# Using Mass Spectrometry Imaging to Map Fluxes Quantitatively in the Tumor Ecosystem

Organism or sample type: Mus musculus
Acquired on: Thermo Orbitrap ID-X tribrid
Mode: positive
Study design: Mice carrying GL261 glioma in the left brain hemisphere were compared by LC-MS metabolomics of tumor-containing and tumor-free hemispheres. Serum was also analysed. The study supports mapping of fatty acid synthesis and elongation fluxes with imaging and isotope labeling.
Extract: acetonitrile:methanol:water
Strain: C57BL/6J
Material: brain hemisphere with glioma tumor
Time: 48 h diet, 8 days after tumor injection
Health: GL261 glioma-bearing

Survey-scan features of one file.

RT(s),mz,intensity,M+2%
35,92.036,1.8e5,-
35,81.045,1.8e5,-
35,122.096,1.5e5,-
37,92.037,8.8e5,-
37,212.095,3.4e5,4
37,91.029,1.8e5,-
37,79.042,1.3e5,-
41,766.559,2.9e5,-
41,884.544,2.1e5,-
41,816.575,1.5e5,-
41,92.949,1.2e5,-
41,840.575,1.2e5,-
41,577.519,1.1e5,-
42,836.543,3.0e6,16
42,540.426,3.7e5,-
42,788.544,2.5e5,-
42,568.457,1.7e5,-
42,812.544,1.6e5,-
42,834.528,1.3e5,-
42,762.528,1.1e5,-
42,627.535,8.5e4,-
44,876.560,1.7e5,-
44,662.572,1.2e5,-
44,642.437,1.1e5,-
46,427.378,5.8e6,4
46,654.332,5.2e6,8
46,444.405,2.4e6,3
46,792.554,1.5e6,14
46,764.523,1.3e6,25
46,748.528,1.1e6,-
46,638.337,9.6e5,9
46,768.554,9.5e5,12
46,526.361,9.5e5,-
46,637.306,7.4e5,8
46,776.559,7.3e5,15
46,441.788,6.4e5,-
46,774.544,5.7e5,-
46,750.543,5.3e5,-
46,583.377,4.3e5,-
46,790.538,4.1e5,-
46,752.559,4.0e5,-
46,724.528,3.9e5,-
46,489.227,3.3e5,-
46,621.311,3.1e5,-
46,667.951,2.9e5,-
46,351.243,2.8e5,-
46,440.410,2.7e5,-
46,315.253,2.5e5,-
46,389.254,2.2e5,-
46,796.585,2.1e5,-
46,506.254,2.0e5,-
46,744.554,1.9e5,-
46,72.703,1.9e5,-
46,818.606,1.7e5,-
46,680.481,1.6e5,-
46,724.967,1.6e5,-
46,466.175,1.4e5,-
46,702.543,1.4e5,-
46,468.441,1.3e5,-
46,663.453,1.3e5,-
46,445.636,1.2e5,-
46,640.393,1.2e5,-
46,772.621,1.1e5,-
46,89.842,1.1e5,-
46,566.551,9.1e4,-
46,449.149,8.4e4,-
47,760.585,3.0e7,11
47,782.569,1.1e7,20
47,806.570,8.7e6,-
47,734.570,7.5e6,10
47,810.600,6.8e6,13
47,758.570,4.3e6,27
47,788.616,4.0e6,14
47,786.601,3.9e6,-
47,834.601,3.3e6,16
47,832.585,2.1e6,-
47,84.509,1.3e6,-
47,384.772,1.2e6,-
47,84.621,5.9e5,-
47,746.606,4.3e5,-
47,86.952,4.2e5,-
47,173.477,3.9e5,-
47,794.606,3.5e5,-
47,599.390,3.4e5,-
47,780.554,3.3e5,96
47,89.618,3.2e5,-
47,756.554,3.2e5,42
47,740.523,3.0e5,20
47,81.618,2.9e5,-
47,838.631,2.7e5,-
47,854.570,2.4e5,23
47,90.066,2.4e5,-
47,830.570,2.2e5,-
47,814.631,1.8e5,-
47,718.539,1.8e5,-
47,87.063,1.7e5,-
47,744.591,1.7e5,-
47,620.437,1.6e5,-
47,105.069,1.6e5,-
47,570.283,1.6e5,-
47,84.285,1.5e5,-
47,720.554,1.5e5,-
47,804.554,1.5e5,-
47,878.569,1.4e5,-
47,882.569,1.4e5,-
47,87.624,1.3e5,-
47,728.559,1.3e5,-
47,87.400,1.3e5,-
47,89.730,1.2e5,-
47,498.804,1.1e5,-
47,81.730,1.0e5,-
47,858.600,1.0e5,-
47,90.178,1.0e5,-
47,190.145,1.0e5,-
47,780.590,1.0e5,-
47,427.264,9.7e4,-
47,464.358,9.5e4,-
47,92.733,9.1e4,-
47,772.584,8.8e4,-
47,790.575,8.4e4,-
49,732.554,3.6e6,-
49,706.538,7.3e5,10
49,399.251,3.5e5,-
49,746.570,3.2e5,-
49,768.590,3.0e5,-
49,760.544,2.6e5,-
49,730.539,2.1e5,-
49,774.601,1.7e5,-
49,718.575,1.7e5,-
49,766.575,1.7e5,-
49,768.536,1.5e5,-
49,81.395,1.2e5,-
49,488.358,1.2e5,-
49,532.384,1.2e5,-
49,485.431,1.1e5,-
49,483.646,1.1e5,-
49,860.616,1.1e5,-
49,84.732,9.3e4,-
49,84.510,8.9e4,-
51,731.606,5.7e5,13
51,729.591,3.4e5,-
51,113.060,2.2e5,-
51,792.591,1.5e5,-
51,404.196,1.4e5,-
51,576.410,1.1e5,-
52,387.193,8.8e5,36
52,267.123,5.4e5,-
52,243.179,2.3e5,-
52,256.850,1.3e5,-
52,118.065,1.1e5,-
52,790.380,1.0e5,-
52,318.191,8.9e4,-
54,387.180,1.0e7,3
54,404.207,3.3e6,3
54,485.359,1.1e6,6
54,445.233,7.5e5,-
54,369.170,2.9e5,-
54,281.102,2.8e5,-
54,300.199,2.8e5,-
54,247.154,2.6e5,-
54,121.065,2.5e5,-
54,432.238,1.6e5,-
54,226.180,1.6e5,-
54,704.522,1.4e5,-
54,703.575,1.4e5,-
54,79.042,1.3e5,-
54,389.588,1.3e5,-
54,652.411,1.2e5,-
54,91.054,9.6e4,-
54,696.438,9.3e4,-
56,243.183,2.7e6,-
56,316.212,7.3e5,-
56,526.293,4.8e5,-
56,564.359,2.4e5,-
56,228.196,2.4e5,-
56,251.185,2.4e5,-
56,608.386,1.6e5,-
56,520.332,1.4e5,-
56,476.373,1.4e5,-
56,257.057,1.4e5,-
56,450.358,1.1e5,-
56,454.389,1.0e5,-
57,426.358,1.7e6,5
57,448.342,1.0e6,6
57,428.373,5.4e5,-
57,424.342,4.6e5,-
57,544.340,4.3e5,-
57,568.340,3.4e5,14
57,502.293,2.6e5,-
57,476.307,2.5e5,-
57,243.179,2.4e5,-
57,480.309,2.3e5,-
57,464.314,1.1e5,-
57,193.139,8.2e4,-
59,193.143,5.1e6,-
59,117.091,1.4e6,-
59,522.356,1.3e6,-
59,193.141,6.6e5,-
59,117.090,2.4e5,-
59,482.324,2.3e5,-
59,388.254,2.0e5,-
59,432.280,1.9e5,-
59,215.125,1.5e5,-
59,438.298,8.1e4,-
61,496.340,4.6e6,4
61,400.342,2.6e6,3
61,372.311,1.2e6,-
61,524.371,1.1e6,7
61,302.196,9.0e5,-
61,398.327,7.2e5,24
61,122.096,3.9e5,-
61,362.759,1.7e5,-
61,454.293,1.7e5,-
61,210.170,1.6e5,-
61,344.228,1.4e5,-
61,396.311,9.4e4,-
61,394.295,8.3e4,-
62,344.280,4.2e5,-
62,370.295,3.7e5,-
62,239.149,3.3e5,-
62,496.329,2.5e5,-
62,494.324,1.5e5,-
62,520.340,1.5e5,-
62,283.175,1.4e5,-
62,496.324,1.1e5,-
62,416.337,1.1e5,-
62,442.353,1.1e5,-
64,151.095,2.1e5,-
64,512.335,1.8e5,-
64,89.059,1.7e5,-
64,332.331,1.6e5,-
64,91.029,1.4e5,-
64,171.112,1.3e5,-
64,304.300,1.2e5,-
66,232.154,7.1e5,-
66,181.026,5.4e5,-
66,114.091,2.6e5,-
66,195.119,1.3e5,-
68,212.095,1.2e6,5
68,171.113,3.4e5,-
69,123.055,2.9e6,-
69,123.054,5.2e5,-
69,104.071,1.1e5,-
73,123.055,3.5e6,-
73,92.037,6.4e5,-
75,80.049,1.7e5,-
79,81.045,1.2e5,-
81,91.029,1.2e5,-
90,79.042,1.5e5,-
94,122.096,9.2e5,-
94,122.096,1.7e5,-
102,92.037,7.3e5,-
102,91.029,1.3e5,-
103,122.096,1.2e6,-
105,400.342,2.6e5,4
107,123.055,2.5e6,-
107,496.340,1.8e6,3
107,524.371,2.7e5,5
107,522.356,2.5e5,7
107,482.324,1.5e5,-
107,300.290,1.2e5,-
107,480.309,9.2e4,-
107,282.279,8.2e4,-
109,372.311,2.9e5,-
109,221.170,2.0e5,-
109,130.086,1.9e5,-
109,454.293,1.8e5,-
109,344.280,1.7e5,-
109,370.295,1.1e5,-
111,298.097,5.1e5,-
111,310.201,1.6e5,-
111,114.066,1.5e5,12
111,80.049,1.4e5,-
111,512.335,1.2e5,-
111,316.248,1.1e5,-
111,288.217,8.6e4,-
113,79.042,1.7e5,-
113,550.629,8.4e4,-
114,81.045,1.7e5,-
114,260.186,1.5e5,-
116,250.093,4.2e5,-
116,220.114,2.0e5,5
116,202.107,1.3e5,-
118,220.118,1.9e6,1
118,202.180,1.1e5,-
120,122.096,1.1e5,-
122,92.037,7.4e5,-
123,202.180,3.5e5,-
127,81.045,1.8e5,-
127,122.096,1.2e5,-
127,114.066,1.0e5,-
129,246.170,5.3e5,1
136,202.180,6.5e5,-
138,122.096,1.2e5,-
140,92.036,1.9e5,-
143,91.029,1.4e5,-
145,141.066,2.0e5,-
149,92.037,8.8e5,-
149,232.151,1.9e5,11
149,136.060,1.9e5,-
153,136.062,4.2e6,-
153,232.154,2.6e6,1
153,136.060,6.1e5,-
155,268.093,1.1e5,-
155,114.066,9.8e4,-
156,479.192,1.5e5,-
158,268.104,2.9e7,1
158,201.039,3.2e5,-
158,122.096,1.5e5,-
158,173.478,1.2e5,-
158,450.055,1.1e5,-
158,137.059,9.9e4,-
158,155.034,9.8e4,-
158,543.187,8.6e4,-
158,119.035,8.6e4,-
160,136.062,6.9e6,-
160,268.100,3.9e6,5
160,136.060,1.5e6,-
160,92.037,6.3e5,-
160,269.101,5.5e5,-
160,67.025,1.2e5,-
162,268.097,6.9e5,-
162,173.477,1.0e5,-
163,114.066,6.4e5,-
165,92.037,7.0e5,-
165,114.065,1.1e5,6
171,81.045,1.6e5,-
175,91.029,1.3e5,-
176,114.066,2.1e6,-
180,79.042,1.5e5,-
186,137.045,1.6e6,-
186,81.045,1.5e5,-
186,166.072,1.2e5,-
186,332.331,1.1e5,-
188,91.029,1.4e5,-
188,122.096,1.3e5,-
192,137.045,5.7e6,-
192,137.044,1.1e6,-
193,218.135,1.8e5,-
195,137.046,9.6e6,-
195,218.139,1.1e6,-
197,273.084,1.5e5,-
197,138.047,1.3e5,-
197,138.043,1.2e5,-
197,239.106,1.2e5,5
203,138.049,4.8e5,-
203,159.028,1.5e5,-
203,137.042,8.4e4,-
205,92.037,6.5e5,-
208,120.080,2.8e5,-
210,79.042,1.6e5,-
210,130.050,8.8e4,-
212,166.086,1.1e6,-
212,204.123,5.4e5,-
212,166.085,1.5e5,-
212,81.045,1.5e5,-
214,137.046,1.7e6,-
214,92.037,6.7e5,-
214,121.084,1.9e5,-
214,189.087,1.4e5,-
216,120.079,5.9e5,1
216,103.054,4.7e5,-
216,103.053,1.1e5,-
218,120.081,3.3e6,-
218,144.102,1.4e5,-
218,76.076,8.6e4,-
220,166.086,2.9e6,-
220,204.123,1.2e6,-
220,118.065,3.3e5,3
220,121.084,2.9e5,2
220,79.042,1.6e5,-
220,304.300,1.4e5,-
220,91.054,8.1e4,-
222,112.051,6.5e5,1
224,118.086,2.6e5,-
224,112.049,1.3e5,3
227,112.050,9.0e5,-
227,157.061,1.1e5,-
229,212.095,4.7e5,4
229,127.073,8.3e4,-
231,92.037,5.1e5,-
235,118.086,1.4e7,-
235,118.085,2.7e6,-
235,262.165,4.9e5,-
239,145.049,8.4e4,-
241,132.102,9.1e5,-
241,137.043,1.3e5,-
242,204.123,4.9e7,1
242,204.120,8.9e6,3
242,118.085,7.3e6,1
242,137.045,4.7e6,-
242,137.044,1.2e6,-
242,235.165,3.4e5,-
242,173.477,3.3e5,-
242,205.120,2.3e5,-
242,132.100,2.0e5,-
242,85.028,1.7e5,-
242,145.049,1.7e5,-
242,144.102,1.4e5,-
242,241.155,1.3e5,-
